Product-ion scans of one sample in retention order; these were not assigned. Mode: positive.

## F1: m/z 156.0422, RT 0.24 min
#Product m/z  norm. int. (%)
156.042  100
130.063  12
112.052  1
110.071  6
98.919  1
96.969  1
96.922  1
75.100  1
74.097  18

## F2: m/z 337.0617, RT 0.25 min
#Product m/z  norm. int. (%)
337.061  98
280.091  7
279.055  15
247.066  6
233.050  6
221.087  6
221.018  7
217.056  6
204.024  25
203.077  14
178.009  5
175.045  7
164.930  5
164.029  4
160.034  4
150.977  7
146.019  5
140.068  6
138.053  6
135.003  8
132.003  15
112.896  7
104.107  6
98.919  9
96.922  100
90.977  10
82.945  24
80.948  32

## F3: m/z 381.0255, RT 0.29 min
#Product m/z  norm. int. (%)
381.025  100
353.030  5
337.035  11
335.019  4
323.019  16
309.040  3
295.024  3
269.048  6
255.032  21
226.006  4
207.014  8
203.053  67
200.994  3
199.991  60
196.865  3
191.040  4
171.995  4
164.930  12
162.050  3
150.977  4
135.003  9
132.003  5
114.893  4
112.896  12
96.922  5
82.945  13
80.948  22
62.982  11

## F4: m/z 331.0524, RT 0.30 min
#Product m/z  norm. int. (%)
331.053  100
305.065  6
288.062  2
287.120  2
287.054  17
269.044  6
261.076  3
243.065  13
231.068  1
226.061  1
225.054  11
217.089  2
211.069  4
203.053  2
199.075  5
181.065  2
164.930  2
164.025  2
150.979  2
149.070  2
144.102  2
135.003  2
125.108  2
98.920  3
96.922  6
82.945  2
80.948  4
56.965  5

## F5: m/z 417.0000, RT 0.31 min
#Product m/z  norm. int. (%)
382.028  12
381.025  100
359.043  8
337.035  6
323.019  7
269.048  5
255.032  9
199.991  28

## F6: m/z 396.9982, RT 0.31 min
#Product m/z  norm. int. (%)
396.998  100
369.010  2
359.045  2
338.998  2
301.041  4
295.318  2
280.095  3
234.985  2
221.021  6
219.029  7
217.070  3
215.968  6
207.017  7
203.054  2
191.043  2
180.904  14
178.025  3
166.952  3
162.052  2
150.977  20
140.069  2
135.003  20
112.896  13
104.108  2
98.919  18
96.922  21
91.926  3
80.948  2

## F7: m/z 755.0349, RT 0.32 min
#Product m/z  norm. int. (%)
418.987  4
403.013  5
397.002  10
353.036  14
337.068  10
331.058  11
316.085  5
315.079  100
257.078  4
114.894  15
112.896  36

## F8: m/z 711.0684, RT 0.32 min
#Product m/z  norm. int. (%)
711.072  12
418.981  9
396.997  5
377.023  5
376.023  8
375.017  73
359.043  13
354.038  9
353.036  64
338.070  5
337.061  41
331.054  14
316.083  13
315.079  100
315.044  5
285.026  5
279.059  4
204.025  8
203.080  6
182.045  5
112.896  10

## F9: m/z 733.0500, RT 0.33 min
#Product m/z  norm. int. (%)
396.999  22
375.017  17
359.049  12
353.043  13
337.064  5
331.058  12
316.086  11
315.079  100
112.896  6

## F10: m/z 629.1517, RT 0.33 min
#Product m/z  norm. int. (%)
338.064  13
337.061  100
315.079  16
204.024  7

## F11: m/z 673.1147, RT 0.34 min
#Product m/z  norm. int. (%)
673.117  5
382.029  5
381.025  45
338.064  13
337.061  100
316.088  8
315.079  70
204.024  9
199.991  7

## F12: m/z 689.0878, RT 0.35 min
#Product m/z  norm. int. (%)
398.007  5
396.998  32
355.034  6
354.038  14
353.035  100
352.994  5
337.063  9
331.052  7
316.082  11
315.079  82

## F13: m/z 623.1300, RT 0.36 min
#Product m/z  norm. int. (%)
349.054  5
332.048  13
331.044  100
331.007  5
315.079  5
305.064  13
288.058  4
287.054  40
269.043  10
261.075  5
243.065  20
225.054  12
199.075  5

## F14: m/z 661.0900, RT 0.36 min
#Product m/z  norm. int. (%)
371.011  5
370.008  7
369.005  47
317.089  5
316.082  25
315.079  100
276.144  7

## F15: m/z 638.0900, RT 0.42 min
#Product m/z  norm. int. (%)
294.100  11
293.097  63
161.066  7
160.060  100
132.066  32

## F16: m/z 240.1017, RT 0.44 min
#Product m/z  norm. int. (%)
240.102  100
222.044  2
172.954  1
172.098  1
151.985  1
128.046  3
120.967  1
116.071  1

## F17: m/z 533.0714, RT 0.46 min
#Product m/z  norm. int. (%)
369.111  19
369.006  14
367.991  27
353.033  10
325.009  14
324.001  100
281.993  4
280.015  8
264.988  34
251.984  9
239.012  11
222.047  11
210.052  10

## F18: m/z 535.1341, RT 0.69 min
#Product m/z  norm. int. (%)
332.051  9
331.044  100
305.068  16
287.059  49
269.047  6
256.298  4
243.069  21
225.058  18
205.100  7
203.070  4
199.079  5
188.073  18
106.050  5
102.041  4
56.965  4

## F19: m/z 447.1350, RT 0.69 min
#Product m/z  norm. int. (%)
447.138  7
430.116  6
320.734  4
289.724  4
279.065  43
262.061  20
261.054  100
217.067  20
215.052  5
205.099  5
199.788  4
192.034  4
188.073  16

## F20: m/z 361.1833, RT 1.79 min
#Product m/z  norm. int. (%)
361.183  100
305.159  4
87.095  2
59.969  2
57.071  2

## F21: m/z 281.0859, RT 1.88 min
#Product m/z  norm. int. (%)
281.086  94
214.116  10
213.114  7
207.043  8
206.039  100
205.047  79
204.044  67
158.007  43
157.015  31
156.011  34
125.091  36
124.087  94
122.071  6
109.048  17
108.044  43
93.053  10
92.049  24
68.050  5

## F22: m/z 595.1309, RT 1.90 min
#Product m/z  norm. int. (%)
486.311  5
485.313  16
319.047  9
318.055  14
317.046  100

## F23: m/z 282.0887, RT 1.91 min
#Product m/z  norm. int. (%)
282.089  36
213.113  7
207.043  19
206.039  100
205.047  11
204.044  6
159.010  9
158.007  46
157.015  5
125.091  16
124.087  66
122.071  4
109.048  7
108.044  29
92.049  14

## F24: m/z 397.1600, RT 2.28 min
#Product m/z  norm. int. (%)
397.160  100
361.190  4

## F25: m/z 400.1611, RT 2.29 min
#Product m/z  norm. int. (%)
400.160  100
362.195  3
361.189  4
269.805  3
147.103  3
147.067  7
133.087  6
129.055  5
111.045  4
103.076  6
101.060  3
89.060  6
87.044  4
85.102  5
71.086  12
59.050  5
57.070  5

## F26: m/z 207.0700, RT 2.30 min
#Product m/z  norm. int. (%)
207.066  18
203.938  5
189.077  8
184.969  11
174.073  5
162.007  6
152.059  6
143.997  45
125.986  18
120.981  10
102.970  22
84.960  100

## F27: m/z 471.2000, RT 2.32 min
#Product m/z  norm. int. (%)
471.197  100
436.231  1
435.219  5
353.091  1
311.080  2
259.116  1
156.076  2
113.021  1
108.044  2

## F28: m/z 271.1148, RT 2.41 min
#Product m/z  norm. int. (%)
271.115  100

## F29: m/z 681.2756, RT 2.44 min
#Product m/z  norm. int. (%)
434.174  4
431.184  4
430.176  17
429.165  71
411.163  8
383.166  4
317.685  4
301.158  6
286.132  18
285.128  67
284.132  16
267.112  27
266.122  18
250.091  4
224.110  20
204.068  4
184.076  4
153.075  10
152.071  100

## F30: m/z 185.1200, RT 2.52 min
#Product m/z  norm. int. (%)
181.951  17
175.031  7
163.940  32
163.005  11
162.007  21
153.956  8
146.961  13
143.997  16
136.953  7
135.946  9
135.008  6
128.951  18
125.986  5
123.945  19
120.981  10
119.975  5
117.980  14
116.972  8
114.956  6
113.964  5
105.935  13
102.970  25
101.060  6
90.948  13
88.022  9
85.028  5
84.960  100
55.935  23

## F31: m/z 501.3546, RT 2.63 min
#Product m/z  norm. int. (%)
501.354  42
123.117  13
118.088  11
103.096  8
102.091  100

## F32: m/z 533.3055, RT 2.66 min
#Product m/z  norm. int. (%)
533.304  19
123.118  11
103.095  5
102.091  100

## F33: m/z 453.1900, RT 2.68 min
#Product m/z  norm. int. (%)
453.185  100
413.271  10
340.369  6
291.099  11
278.179  6
186.041  10
155.986  6
115.040  26

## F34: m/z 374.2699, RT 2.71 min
#Product m/z  norm. int. (%)
374.268  100
261.087  54
215.083  9
212.998  6
197.073  5
194.083  8
187.090  23
88.020  5

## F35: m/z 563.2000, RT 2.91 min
#Product m/z  norm. int. (%)
563.198  100
527.392  3
527.233  11
171.825  3
133.087  5
97.001  2
89.060  15
53.940  2

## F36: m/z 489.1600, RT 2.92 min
#Product m/z  norm. int. (%)
489.162  100
453.192  6
394.364  3
271.154  4
122.891  2
104.107  4
102.092  5

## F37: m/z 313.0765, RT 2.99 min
#Product m/z  norm. int. (%)
313.077  99
247.108  4
246.106  20
245.103  16
220.018  8
219.025  6
218.022  5
158.081  8
158.007  49
157.081  40
157.015  35
156.077  100
156.011  40
155.069  7
154.061  4
109.048  19
108.044  49
93.053  10
92.049  26

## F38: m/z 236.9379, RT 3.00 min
#Product m/z  norm. int. (%)
236.938  12
231.933  15
230.048  9
219.936  10
214.927  8
213.923  100
203.941  12
202.033  31
201.923  29
193.028  34
192.068  8
183.912  22
170.052  15
169.934  5
161.047  18
120.082  7
55.935  30

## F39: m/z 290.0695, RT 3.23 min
#Product m/z  norm. int. (%)
286.067  10
285.064  66
268.057  14
267.053  100
267.027  5
252.034  4
249.047  7
241.078  7
202.061  6
201.055  33
56.965  12

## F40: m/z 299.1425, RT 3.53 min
#Product m/z  norm. int. (%)
254.211  11
188.092  46
142.086  25
128.071  100
100.076  8
71.086  4

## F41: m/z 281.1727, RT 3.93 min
#Product m/z  norm. int. (%)
281.176  100
263.166  28
257.967  31
200.203  50
172.099  45
121.102  37
109.102  37
107.086  34
95.086  56
89.088  24
87.045  52
83.086  39
81.070  42
72.081  32
71.086  27
69.070  41
62.925  23
57.967  26
57.071  32
52.966  20

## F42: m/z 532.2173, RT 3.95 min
#Product m/z  norm. int. (%)
486.193  12
446.159  25
445.157  100
428.155  9
427.146  41
365.208  11
347.195  14
213.969  75
195.959  96
190.953  86
177.950  4
172.945  98
154.932  29
136.923  4
91.926  4

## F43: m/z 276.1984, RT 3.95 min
#Product m/z  norm. int. (%)
259.172  16
236.938  19
231.933  24
219.937  5
213.923  100
211.927  4
203.938  6
201.923  12
183.912  13
181.159  6
169.935  8
163.150  11
55.935  11

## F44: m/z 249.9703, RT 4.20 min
#Product m/z  norm. int. (%)
227.955  13
226.954  100
208.944  68
203.938  68
185.928  26
121.103  10
121.065  4
93.070  16
81.071  4

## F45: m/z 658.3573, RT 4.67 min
#Product m/z  norm. int. (%)
484.351  14
466.334  19
465.327  4
464.325  14
448.321  100
355.266  5
339.268  55
337.259  14
321.257  20
229.160  7
225.167  5
217.160  4
215.182  6
211.151  11
201.165  5
192.105  16
135.118  4
121.102  5
110.060  76
107.086  5

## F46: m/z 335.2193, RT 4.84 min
#Product m/z  norm. int. (%)
335.218  100
319.229  3
248.855  3
184.075  4
123.118  3
119.087  3
109.102  6
107.087  3
95.086  6
88.940  3
83.086  4
81.070  5
69.046  3
55.055  3

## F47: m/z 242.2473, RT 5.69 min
#Product m/z  norm. int. (%)
242.251  100
226.183  2
224.241  4
186.224  1
180.177  1
142.160  3
111.118  1
98.097  2
97.101  6
95.085  3
85.101  3
85.084  1
84.081  14
83.085  10
81.071  2
71.086  6
70.065  11
69.070  12
67.055  2
57.070  8
56.050  1
55.055  8

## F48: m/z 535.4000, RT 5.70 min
#Product m/z  norm. int. (%)
535.397  15
256.159  15
255.156  100
85.029  4

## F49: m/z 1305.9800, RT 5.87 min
#Product m/z  norm. int. (%)
184.076  17
146.982  100
95.086  4
86.096  39

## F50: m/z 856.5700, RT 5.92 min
#Product m/z  norm. int. (%)
185.078  6
184.073  100
146.984  24
125.001  4
86.096  29

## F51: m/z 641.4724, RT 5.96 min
#Product m/z  norm. int. (%)
641.473  22
362.236  21
361.232  100

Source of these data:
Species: Homo sapiens
Acquired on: Q Exactive
Preparation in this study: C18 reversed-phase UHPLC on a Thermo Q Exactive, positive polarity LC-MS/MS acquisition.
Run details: method: C18 RP-UHPLC, positive mode, Q Exactive; material: blood plasma
Project: ONR HumanStudy
Keywords: Sleep
